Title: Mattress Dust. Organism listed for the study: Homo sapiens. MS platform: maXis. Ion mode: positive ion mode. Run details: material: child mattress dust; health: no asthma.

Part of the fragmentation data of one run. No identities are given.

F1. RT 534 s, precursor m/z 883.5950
strong (>30%): 883.597
weak (<5%): 177.108 880.631

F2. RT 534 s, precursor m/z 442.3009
strong (>30%): 311.294
medium (5-30%): 312.295 289.158 177.114 377.212 133.087

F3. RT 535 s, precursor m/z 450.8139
strong (>30%): 177.111 144.077 133.085 333.187 377.213 399.267 419.223 166.088 289.163 375.200 437.237

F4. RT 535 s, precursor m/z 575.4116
strong (>30%): 575.412
weak (<5%): 311.294

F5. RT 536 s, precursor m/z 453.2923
strong (>30%): 453.291
medium (5-30%): 133.087 177.110

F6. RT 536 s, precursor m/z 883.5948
strong (>30%): 883.595

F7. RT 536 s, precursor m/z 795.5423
strong (>30%): 795.543
weak (<5%): 133.085

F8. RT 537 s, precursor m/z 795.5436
strong (>30%): 795.545

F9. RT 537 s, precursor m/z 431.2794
strong (>30%): 431.279
medium (5-30%): 333.188

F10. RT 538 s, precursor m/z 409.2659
strong (>30%): 409.263 406.759
medium (5-30%): 233.070

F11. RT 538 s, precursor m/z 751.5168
strong (>30%): 751.517
weak (<5%): 385.176

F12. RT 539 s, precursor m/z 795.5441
strong (>30%): 795.544

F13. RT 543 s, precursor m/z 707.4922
strong (>30%): 707.491
weak (<5%): 184.073

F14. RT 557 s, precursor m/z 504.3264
strong (>30%): 504.327
medium (5-30%): 421.184 359.249 177.112 415.185

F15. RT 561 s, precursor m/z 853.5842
strong (>30%): 853.583
weak (<5%): 311.290

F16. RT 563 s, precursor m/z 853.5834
strong (>30%): 853.584
weak (<5%): 311.292

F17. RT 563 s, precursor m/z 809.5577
strong (>30%): 809.558

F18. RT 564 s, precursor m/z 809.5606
strong (>30%): 809.559
weak (<5%): 184.073

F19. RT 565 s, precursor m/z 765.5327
strong (>30%): 765.533

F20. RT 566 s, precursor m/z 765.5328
strong (>30%): 765.533

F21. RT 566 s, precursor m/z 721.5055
strong (>30%): 721.507

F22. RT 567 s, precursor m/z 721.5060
strong (>30%): 721.507

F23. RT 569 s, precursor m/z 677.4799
strong (>30%): 677.481
weak (<5%): 283.263

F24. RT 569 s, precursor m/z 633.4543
strong (>30%): 633.454

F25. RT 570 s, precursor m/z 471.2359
strong (>30%): 471.236
medium (5-30%): 142.938
weak (<5%): 391.276 367.282

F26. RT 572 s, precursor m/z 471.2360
strong (>30%): 471.235
medium (5-30%): 142.938
weak (<5%): 391.280

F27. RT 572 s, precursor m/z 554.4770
strong (>30%): 311.294 199.133
medium (5-30%): 554.478 312.298 200.136
weak (<5%): 109.101

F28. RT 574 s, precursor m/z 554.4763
strong (>30%): 311.294 199.133
medium (5-30%): 554.476 312.298 200.136 313.300
weak (<5%): 201.137

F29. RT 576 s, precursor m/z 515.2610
strong (>30%): 515.262
medium (5-30%): 142.938
weak (<5%): 395.312 435.310 397.269 396.324

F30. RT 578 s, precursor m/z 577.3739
strong (>30%): 577.372
medium (5-30%): 574.397 575.408

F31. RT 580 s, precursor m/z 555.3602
strong (>30%): 555.360
medium (5-30%): 311.294 199.133
weak (<5%): 439.337 553.269 133.087 177.113 312.294 479.332 333.186

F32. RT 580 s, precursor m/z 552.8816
strong (>30%): 311.292 133.089 199.133 473.318

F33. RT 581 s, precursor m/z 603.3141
strong (>30%): 603.315
medium (5-30%): 483.366
weak (<5%): 484.370 523.359 142.939

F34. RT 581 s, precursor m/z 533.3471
strong (>30%): 533.347
medium (5-30%): 457.350 133.086
weak (<5%): 377.217 166.088 144.078 177.110 333.189 531.384

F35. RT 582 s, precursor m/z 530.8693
strong (>30%): 133.085 144.075 529.369 177.112 166.090 289.166 221.135 525.287 377.210

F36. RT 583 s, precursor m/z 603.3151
strong (>30%): 603.314
medium (5-30%): 483.363
weak (<5%): 484.369 523.359

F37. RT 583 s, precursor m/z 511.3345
strong (>30%): 511.335
weak (<5%): 133.085 377.215 177.114 144.075 221.143 166.090 333.191

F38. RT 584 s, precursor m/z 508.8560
strong (>30%): 133.086 177.112 377.221 481.259 166.092 289.157
medium (5-30%): 333.192 144.078

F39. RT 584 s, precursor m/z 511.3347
strong (>30%): 511.335
weak (<5%): 133.083 144.078 377.218

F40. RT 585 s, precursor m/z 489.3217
strong (>30%): 489.320
medium (5-30%): 133.086 481.260
weak (<5%): 144.077 177.113 331.171 377.212 333.187

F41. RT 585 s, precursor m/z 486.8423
strong (>30%): 144.077 133.086 481.263 177.110 377.214 333.190 166.090 463.259 438.289 375.215 419.225 421.240

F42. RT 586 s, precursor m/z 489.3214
strong (>30%): 489.320
medium (5-30%): 481.262
weak (<5%): 166.089 133.086 144.076 487.358 437.234 177.111 377.213

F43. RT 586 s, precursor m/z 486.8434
strong (>30%): 377.213 144.075 177.112 133.085 485.342 481.263 221.137

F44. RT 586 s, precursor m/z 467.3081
strong (>30%): 467.309
medium (5-30%): 133.085
weak (<5%): 177.111 333.188

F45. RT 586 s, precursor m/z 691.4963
strong (>30%): 691.497
medium (5-30%): 571.419

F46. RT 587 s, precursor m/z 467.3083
strong (>30%): 467.307
medium (5-30%): 377.218 133.088 144.079
weak (<5%): 177.111 464.794

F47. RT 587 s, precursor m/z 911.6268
strong (>30%): 911.627
weak (<5%): 133.084

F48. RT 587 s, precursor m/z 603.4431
strong (>30%): 603.443
weak (<5%): 600.419

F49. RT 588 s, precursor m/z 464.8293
strong (>30%): 177.113 437.233 133.085 377.214 333.186

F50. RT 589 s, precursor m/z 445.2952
strong (>30%): 445.294
medium (5-30%): 133.088 442.279 443.333 442.790

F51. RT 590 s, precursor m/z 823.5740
strong (>30%): 823.575
weak (<5%): 738.477 184.070 133.083

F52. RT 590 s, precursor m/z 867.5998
strong (>30%): 867.601
weak (<5%): 133.086

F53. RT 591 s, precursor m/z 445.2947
strong (>30%): 445.295

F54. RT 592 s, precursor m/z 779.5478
strong (>30%): 779.548
weak (<5%): 184.073

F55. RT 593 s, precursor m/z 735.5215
strong (>30%): 735.521
weak (<5%): 133.085

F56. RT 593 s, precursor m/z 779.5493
strong (>30%): 779.549
weak (<5%): 184.074

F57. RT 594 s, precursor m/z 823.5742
strong (>30%): 823.574
weak (<5%): 823.447

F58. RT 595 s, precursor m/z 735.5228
strong (>30%): 735.524
weak (<5%): 735.392

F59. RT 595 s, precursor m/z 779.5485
strong (>30%): 779.549
weak (<5%): 184.072 133.082 777.490

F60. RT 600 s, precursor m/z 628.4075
strong (>30%): 628.408 283.263
medium (5-30%): 133.086 284.266 177.112
weak (<5%): 221.137 377.209 144.076 289.163 241.179

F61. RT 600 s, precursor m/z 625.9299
strong (>30%): 283.262
medium (5-30%): 177.113 133.086 284.266 311.296 166.088 117.088 333.183 188.100

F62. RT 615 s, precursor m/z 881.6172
strong (>30%): 881.618
weak (<5%): 133.084

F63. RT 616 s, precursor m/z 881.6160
strong (>30%): 881.616
weak (<5%): 877.648

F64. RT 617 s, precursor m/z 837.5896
strong (>30%): 837.589
weak (<5%): 575.501

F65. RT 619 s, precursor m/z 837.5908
strong (>30%): 837.589
weak (<5%): 835.612

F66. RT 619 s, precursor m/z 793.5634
strong (>30%): 793.564
weak (<5%): 184.073

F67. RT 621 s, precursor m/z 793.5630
strong (>30%): 793.564
weak (<5%): 133.087 184.075

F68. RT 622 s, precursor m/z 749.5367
strong (>30%): 749.538
weak (<5%): 747.509 184.071

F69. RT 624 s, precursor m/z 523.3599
strong (>30%): 523.359
medium (5-30%): 481.247 482.250 199.168 283.266

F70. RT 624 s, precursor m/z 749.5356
strong (>30%): 749.538

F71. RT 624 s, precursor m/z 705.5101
strong (>30%): 705.510
weak (<5%): 223.074 184.074 247.165

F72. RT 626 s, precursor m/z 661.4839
strong (>30%): 661.485

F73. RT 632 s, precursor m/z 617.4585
strong (>30%): 617.459
medium (5-30%): 617.328

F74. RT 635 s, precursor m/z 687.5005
strong (>30%): 687.500

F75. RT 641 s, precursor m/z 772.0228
strong (>30%): 133.086 144.075 177.112 377.214 184.075 166.090 188.101 232.129

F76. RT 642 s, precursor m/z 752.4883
strong (>30%): 752.488
weak (<5%): 144.076 133.086 377.212 421.237 166.086 177.110 210.119 750.510 221.144 333.185

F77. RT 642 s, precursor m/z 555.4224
strong (>30%): 555.422
medium (5-30%): 254.247
weak (<5%): 226.213 553.361

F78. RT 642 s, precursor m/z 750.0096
strong (>30%): 133.085 177.112 377.214 421.236 210.117 144.077 188.103 166.089
medium (5-30%): 333.189 750.013 184.071

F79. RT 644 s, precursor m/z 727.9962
strong (>30%): 166.089 133.086 144.077 177.112 188.104 333.184 421.242
medium (5-30%): 377.213 314.244 289.158

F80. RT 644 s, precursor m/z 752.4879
strong (>30%): 752.489
medium (5-30%): 177.111 144.078
weak (<5%): 133.086

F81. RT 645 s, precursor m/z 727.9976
strong (>30%): 133.087 177.111 144.077 166.090 377.213 333.190

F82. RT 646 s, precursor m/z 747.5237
strong (>30%): 747.522
medium (5-30%): 312.298

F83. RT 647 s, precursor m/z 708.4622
strong (>30%): 708.462
medium (5-30%): 133.086
weak (<5%): 144.075 309.280 166.088 421.241 705.502 311.292 333.187 188.103 377.214 210.117 455.330

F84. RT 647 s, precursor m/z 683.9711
strong (>30%): 177.112 133.085 166.090 144.076 680.441
medium (5-30%): 377.214 681.435 210.111 311.296 283.267 333.186 419.224 188.104 221.139

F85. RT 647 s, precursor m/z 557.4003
strong (>30%): 557.403 255.232 555.422
medium (5-30%): 283.263 227.199 256.236 199.168 555.523 284.265 554.516 257.237

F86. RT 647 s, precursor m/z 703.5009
strong (>30%): 703.495
medium (5-30%): 177.112 133.087 166.089 144.076
weak (<5%): 333.186 184.074 377.225 188.100 221.137

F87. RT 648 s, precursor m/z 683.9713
strong (>30%): 177.112 133.085 144.077 166.090 421.237 377.212 333.187 188.103
medium (5-30%): 311.293 221.139 680.440 314.247 507.265 681.454

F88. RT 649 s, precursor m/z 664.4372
strong (>30%): 664.436
medium (5-30%): 311.295
weak (<5%): 166.090 283.263 661.477 177.111 133.084 377.213 188.102 221.138 297.279 144.076

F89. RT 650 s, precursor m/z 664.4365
strong (>30%): 664.437
weak (<5%): 177.111 311.295 133.086 283.264 188.104 144.076 661.479 377.215 333.186 210.114 421.238 166.092 221.139

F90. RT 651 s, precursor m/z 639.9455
strong (>30%): 133.087 177.112 144.077 166.088 188.102 421.237 377.215 311.294
medium (5-30%): 221.139 375.196 124.083 413.286 283.263 333.190

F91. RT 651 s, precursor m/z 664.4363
strong (>30%): 664.436
medium (5-30%): 133.086 283.265 311.293 144.076
weak (<5%): 177.113 661.468 221.136
